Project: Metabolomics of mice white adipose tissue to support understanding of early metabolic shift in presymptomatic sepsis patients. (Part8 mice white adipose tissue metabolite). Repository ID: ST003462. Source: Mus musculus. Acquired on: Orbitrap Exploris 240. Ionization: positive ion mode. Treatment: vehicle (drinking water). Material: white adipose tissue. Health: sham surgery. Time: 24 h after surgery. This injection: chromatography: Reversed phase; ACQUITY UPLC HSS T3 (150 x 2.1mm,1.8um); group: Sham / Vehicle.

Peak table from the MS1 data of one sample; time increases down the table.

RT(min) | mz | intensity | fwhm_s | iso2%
6.15 | 667.951 | 1.1e5 | 7 | -
6.15 | 334.479 | 9.3e4 | 5 | -
6.16 | 387.272 | 9.8e5 | 3 | -
6.16 | 229.155 | 9.2e5 | 11 | -
6.16 | 435.271 | 7.8e5 | 3 | -
6.16 | 199.058 | 6.7e5 | 5 | -
6.16 | 721.410 | 5.5e5 | 2 | -
6.16 | 545.818 | 4.6e5 | 3 | -
6.16 | 352.187 | 3.2e5 | 5 | -
6.16 | 336.232 | 3.1e5 | 3 | -
6.16 | 387.296 | 2.3e5 | 3 | -
6.16 | 405.217 | 2.3e5 | 3 | -
6.16 | 253.152 | 2.1e5 | 5 | -
6.16 | 515.748 | 2.0e5 | 3 | -
6.16 | 331.197 | 1.6e5 | 3 | -
6.16 | 179.128 | 1.6e5 | 3 | -
6.16 | 282.170 | 1.5e5 | 3 | -
6.16 | 400.200 | 1.1e5 | 3 | -
6.16 | 184.144 | 9.1e4 | 4 | -
6.17 | 708.076 | 5.9e5 | 3 | -
6.17 | 247.165 | 5.0e5 | 4 | -
6.17 | 531.310 | 4.7e5 | 3 | -
6.17 | 302.219 | 4.4e5 | 3 | -
6.17 | 554.797 | 4.2e5 | 3 | -
6.17 | 546.609 | 4.1e5 | 3 | -
6.17 | 550.335 | 3.5e5 | 3 | -
6.17 | 531.560 | 3.1e5 | 3 | -
6.17 | 370.200 | 2.9e5 | 3 | -
6.17 | 445.636 | 2.6e5 | 8 | -
6.17 | 916.929 | 2.0e5 | 3 | -
6.17 | 669.378 | 1.6e5 | 5 | -
6.17 | 545.275 | 1.4e5 | 3 | -
6.17 | 917.130 | 8.8e4 | 3 | -
6.18 | 156.180 | 5.1e5 | 3 | -
6.18 | 144.066 | 3.3e5 | 3 | -
6.18 | 574.617 | 2.5e5 | 3 | -
6.18 | 701.380 | 1.3e5 | 3 | -
6.19 | 166.086 | 5.2e5 | 3 | -
6.19 | 209.138 | 4.3e5 | 3 | -
6.19 | 274.176 | 4.3e5 | 3 | -
